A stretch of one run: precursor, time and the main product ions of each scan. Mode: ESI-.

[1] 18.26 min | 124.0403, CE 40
15-50% at m/z 74.371.
50-100% at m/z 75.181	78.959	80.189	82.167	124.040.

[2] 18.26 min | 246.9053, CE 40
4-15% at m/z 92.001.
50-100% at m/z 246.906.

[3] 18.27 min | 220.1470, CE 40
0-4% at m/z 55.037	55.044	177.129	205.146.
4-15% at m/z 148.053.
15-50% at m/z 205.124.
50-100% at m/z 220.148.

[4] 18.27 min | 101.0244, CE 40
50-100% at m/z 67.423.

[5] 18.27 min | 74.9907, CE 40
0-4% at m/z 52.266	63.722.
4-15% at m/z 73.029.
50-100% at m/z 59.967	74.991	74.994.

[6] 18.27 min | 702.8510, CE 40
15-50% at m/z 89.963	350.921.
50-100% at m/z 156.946	174.957	304.246.

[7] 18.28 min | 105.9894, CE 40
50-100% at m/z 59.996	70.089	82.282.

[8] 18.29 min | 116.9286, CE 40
4-15% at m/z 59.525	77.580	97.489	101.233	110.514.
50-100% at m/z 100.926.

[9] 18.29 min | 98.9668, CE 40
50-100% at m/z 52.939	52.959	54.961	65.003	66.054	69.018	88.024	90.940.

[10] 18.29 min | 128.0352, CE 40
50-100% at m/z 98.238	128.035.

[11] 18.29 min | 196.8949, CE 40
0-4% at m/z 178.928.
4-15% at m/z 196.894.
50-100% at m/z 78.959.

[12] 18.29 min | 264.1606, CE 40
4-15% at m/z 53.503	64.128	111.779.
50-100% at m/z 178.051	264.161.

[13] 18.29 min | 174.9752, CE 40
15-50% at m/z 78.959.
50-100% at m/z 156.946.

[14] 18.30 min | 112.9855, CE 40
15-50% at m/z 56.566.
50-100% at m/z 68.996.

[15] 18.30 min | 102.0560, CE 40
50-100% at m/z 64.036	73.029	82.046	84.907	96.887	102.056.

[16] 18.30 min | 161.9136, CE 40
0-4% at m/z 50.834	58.803	65.740.
15-50% at m/z 161.914.
50-100% at m/z 115.921.

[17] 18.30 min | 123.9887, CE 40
50-100% at m/z 68.559	77.586	80.501	106.967	108.998.

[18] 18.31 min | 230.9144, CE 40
4-15% at m/z 215.853.
15-50% at m/z 212.904.
50-100% at m/z 78.959	230.914.

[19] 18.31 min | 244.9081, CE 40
4-15% at m/z 152.980	180.990	197.129	204.021.
50-100% at m/z 244.908.

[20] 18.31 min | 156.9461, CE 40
50-100% at m/z 78.959	156.946.

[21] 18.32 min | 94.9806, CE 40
50-100% at m/z 77.970.

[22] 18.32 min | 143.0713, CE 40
50-100% at m/z 54.754	57.690	57.825	79.340	99.552	102.838	112.573	121.262	137.839.

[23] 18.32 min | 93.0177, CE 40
15-50% at m/z 73.011.
50-100% at m/z 65.040	74.991	76.988.

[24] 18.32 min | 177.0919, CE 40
0-4% at m/z 149.097.
4-15% at m/z 177.092.
15-50% at m/z 78.959	80.963	156.946.
50-100% at m/z 158.950.

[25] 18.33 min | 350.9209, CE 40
15-50% at m/z 78.959.
50-100% at m/z 156.946	174.957.

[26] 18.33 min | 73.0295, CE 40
0-4% at m/z 57.015.
50-100% at m/z 73.029.

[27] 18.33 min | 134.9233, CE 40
50-100% at m/z 93.035	107.051.

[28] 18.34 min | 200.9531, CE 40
4-15% at m/z 79.068	130.925	156.908.
15-50% at m/z 78.959.
50-100% at m/z 156.946	200.953.

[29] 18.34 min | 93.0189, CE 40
15-50% at m/z 73.012.
50-100% at m/z 65.040	74.991	76.988.

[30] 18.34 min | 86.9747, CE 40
50-100% at m/z 78.959.

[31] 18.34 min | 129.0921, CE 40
4-15% at m/z 93.796.
50-100% at m/z 129.092.

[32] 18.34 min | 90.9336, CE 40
4-15% at m/z 59.967	90.933.
50-100% at m/z 74.991.

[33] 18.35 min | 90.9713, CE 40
4-15% at m/z 59.967.
50-100% at m/z 74.991.

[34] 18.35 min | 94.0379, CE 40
0-4% at m/z 66.043.
4-15% at m/z 66.035	76.970.
50-100% at m/z 94.038.

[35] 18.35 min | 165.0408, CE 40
0-4% at m/z 93.001	93.034	137.025.
4-15% at m/z 74.991	91.022	150.032.
15-50% at m/z 121.030	165.042.
50-100% at m/z 149.009.

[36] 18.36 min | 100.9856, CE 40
50-100% at m/z 56.996	62.047	70.943.

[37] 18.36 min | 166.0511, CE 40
0-4% at m/z 68.996	80.965	121.029	150.010	151.027.
4-15% at m/z 136.053.
50-100% at m/z 79.957	166.054.

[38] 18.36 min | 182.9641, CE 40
15-50% at m/z 56.981.
50-100% at m/z 90.924	123.008	153.007.

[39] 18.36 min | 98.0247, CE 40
4-15% at m/z 53.534	55.848	72.408	80.285	94.437.
50-100% at m/z 98.025.

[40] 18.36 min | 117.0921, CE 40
50-100% at m/z 99.926.

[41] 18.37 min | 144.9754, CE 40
50-100% at m/z 69.507	72.774	84.341.

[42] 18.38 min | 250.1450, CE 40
0-4% at m/z 54.001	138.027	218.121	232.125	234.114	244.858.
4-15% at m/z 178.051	214.926	216.851	217.849	231.874	232.873.
15-50% at m/z 78.959.
50-100% at m/z 250.145.

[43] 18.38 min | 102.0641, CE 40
15-50% at m/z 59.077.
50-100% at m/z 70.046	73.029	73.040	102.064.

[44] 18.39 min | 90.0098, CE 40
0-4% at m/z 51.915.
50-100% at m/z 90.010.

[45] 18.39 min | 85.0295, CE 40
15-50% at m/z 58.098	59.931	64.688.
50-100% at m/z 85.030.

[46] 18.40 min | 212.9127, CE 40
0-4% at m/z 62.972.
15-50% at m/z 212.913.
50-100% at m/z 78.959.

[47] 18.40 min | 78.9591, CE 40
0-4% at m/z 78.919.
50-100% at m/z 78.959.

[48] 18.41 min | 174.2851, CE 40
15-50% at m/z 78.959.
50-100% at m/z 156.946.

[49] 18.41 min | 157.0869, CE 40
50-100% at m/z 78.959.

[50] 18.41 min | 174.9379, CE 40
15-50% at m/z 78.959.
50-100% at m/z 156.946.

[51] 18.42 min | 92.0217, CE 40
4-15% at m/z 59.967	60.967	76.970	92.022.
15-50% at m/z 74.991	75.994.
50-100% at m/z 75.990.

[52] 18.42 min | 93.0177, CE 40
15-50% at m/z 73.012.
50-100% at m/z 65.040	74.991	76.988.

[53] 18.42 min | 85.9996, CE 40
4-15% at m/z 79.875.
15-50% at m/z 56.048	56.989	69.899	77.102.
50-100% at m/z 86.000.

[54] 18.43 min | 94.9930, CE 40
4-15% at m/z 78.959.
15-50% at m/z 94.993.
50-100% at m/z 76.970.

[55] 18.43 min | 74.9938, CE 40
0-4% at m/z 57.134.
4-15% at m/z 73.029.
50-100% at m/z 59.967	74.991	74.994.

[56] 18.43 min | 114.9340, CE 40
4-15% at m/z 50.922	71.050.
15-50% at m/z 97.931.
50-100% at m/z 114.934.

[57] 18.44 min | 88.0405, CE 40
50-100% at m/z 78.959	80.963	88.040.

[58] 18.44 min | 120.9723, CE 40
15-50% at m/z 120.973.
50-100% at m/z 93.035	94.993.

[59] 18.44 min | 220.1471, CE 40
0-4% at m/z 55.036	55.039	55.045	55.047	56.028	141.040	175.965	177.129	181.863.
4-15% at m/z 148.053.
15-50% at m/z 205.124.
50-100% at m/z 220.148.

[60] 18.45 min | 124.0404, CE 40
50-100% at m/z 52.848	68.915	112.316	115.431	116.633	124.041.

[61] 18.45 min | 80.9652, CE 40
15-50% at m/z 78.959.
50-100% at m/z 80.965.

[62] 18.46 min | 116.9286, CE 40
4-15% at m/z 50.825	51.300	62.073	74.241	78.526	91.677.
50-100% at m/z 100.926.

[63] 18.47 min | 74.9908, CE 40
4-15% at m/z 73.030.
50-100% at m/z 59.967	74.991	74.994.

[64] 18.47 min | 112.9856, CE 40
50-100% at m/z 68.996.

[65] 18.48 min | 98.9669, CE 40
50-100% at m/z 50.985	53.641.

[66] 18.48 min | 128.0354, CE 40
50-100% at m/z 89.302	92.370	128.035.

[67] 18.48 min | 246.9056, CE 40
4-15% at m/z 56.796	68.489	69.214	70.063	76.124	160.747	162.785	216.623.
50-100% at m/z 246.906.

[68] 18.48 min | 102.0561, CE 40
50-100% at m/z 56.146	77.908	86.276	92.353	100.265.

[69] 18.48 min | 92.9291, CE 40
15-50% at m/z 73.012	76.988.
50-100% at m/z 65.040	74.991	92.929.

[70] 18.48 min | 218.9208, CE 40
15-50% at m/z 203.144.
50-100% at m/z 78.959.

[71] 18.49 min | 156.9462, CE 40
50-100% at m/z 78.959	156.946.

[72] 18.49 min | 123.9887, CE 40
50-100% at m/z 94.204.

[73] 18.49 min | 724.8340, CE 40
15-50% at m/z 60.886	78.959	133.939	158.829	235.983	305.013	336.869	527.787.
50-100% at m/z 156.946	174.957	372.895.

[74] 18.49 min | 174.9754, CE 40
15-50% at m/z 78.959.
50-100% at m/z 156.946.

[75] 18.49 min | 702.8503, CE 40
15-50% at m/z 243.111	282.246	460.284.
50-100% at m/z 156.946	174.956	229.846.

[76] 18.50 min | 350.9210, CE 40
15-50% at m/z 78.959.
50-100% at m/z 156.946	174.957.

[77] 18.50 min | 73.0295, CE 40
50-100% at m/z 73.030.

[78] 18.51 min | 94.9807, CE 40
4-15% at m/z 59.804	62.568	72.022	78.527.
50-100% at m/z 77.970.

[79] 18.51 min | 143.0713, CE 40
50-100% at m/z 65.076	90.257	91.153	136.864.

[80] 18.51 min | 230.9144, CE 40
4-15% at m/z 57.956.
15-50% at m/z 212.904	215.854.
50-100% at m/z 78.959	230.914.

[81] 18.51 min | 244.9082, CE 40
4-15% at m/z 54.996	180.990.
50-100% at m/z 244.909.

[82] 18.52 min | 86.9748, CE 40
50-100% at m/z 78.959.

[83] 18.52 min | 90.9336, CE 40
4-15% at m/z 59.967	90.934.
50-100% at m/z 74.991.

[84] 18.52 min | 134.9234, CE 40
50-100% at m/z 73.010	90.934	95.019	107.051.

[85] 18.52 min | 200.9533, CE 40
4-15% at m/z 78.959	99.021	104.889	125.098	130.927	145.955	156.910.
50-100% at m/z 156.946	200.953.

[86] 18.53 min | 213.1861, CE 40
4-15% at m/z 78.989.
50-100% at m/z 78.959	213.186.

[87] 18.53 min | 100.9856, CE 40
50-100% at m/z 54.723	56.995	80.923	98.436.

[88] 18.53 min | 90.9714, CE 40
4-15% at m/z 59.967.
50-100% at m/z 74.991.

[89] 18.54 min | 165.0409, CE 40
0-4% at m/z 91.022	95.864.
4-15% at m/z 74.991.
15-50% at m/z 121.030	165.041.
50-100% at m/z 149.010.

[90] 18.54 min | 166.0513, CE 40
0-4% at m/z 68.996	80.965	136.053.
4-15% at m/z 150.009.
50-100% at m/z 79.957	166.054.

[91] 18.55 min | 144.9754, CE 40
50-100% at m/z 60.671	87.621.

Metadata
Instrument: Thermo Q Exactive HF-X Orbitrap
Study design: Mice were infected intraperitoneally with Escherichia coli and serum was collected 48 hours later to study changes in microbial metabolites. Infected mice are compared with uninfected controls by non-targeted metabolomics.
Preparation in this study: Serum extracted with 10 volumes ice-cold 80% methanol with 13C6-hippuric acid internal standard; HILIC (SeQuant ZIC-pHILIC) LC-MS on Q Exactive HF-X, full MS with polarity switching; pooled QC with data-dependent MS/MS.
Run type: pooled QC
Method: negative ion data-dependent MS/MS
This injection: material: Blood (serum); chromatography: HILIC; SeQuant ZIC- pHILIC (150 x 2.1mm,5um)
Title: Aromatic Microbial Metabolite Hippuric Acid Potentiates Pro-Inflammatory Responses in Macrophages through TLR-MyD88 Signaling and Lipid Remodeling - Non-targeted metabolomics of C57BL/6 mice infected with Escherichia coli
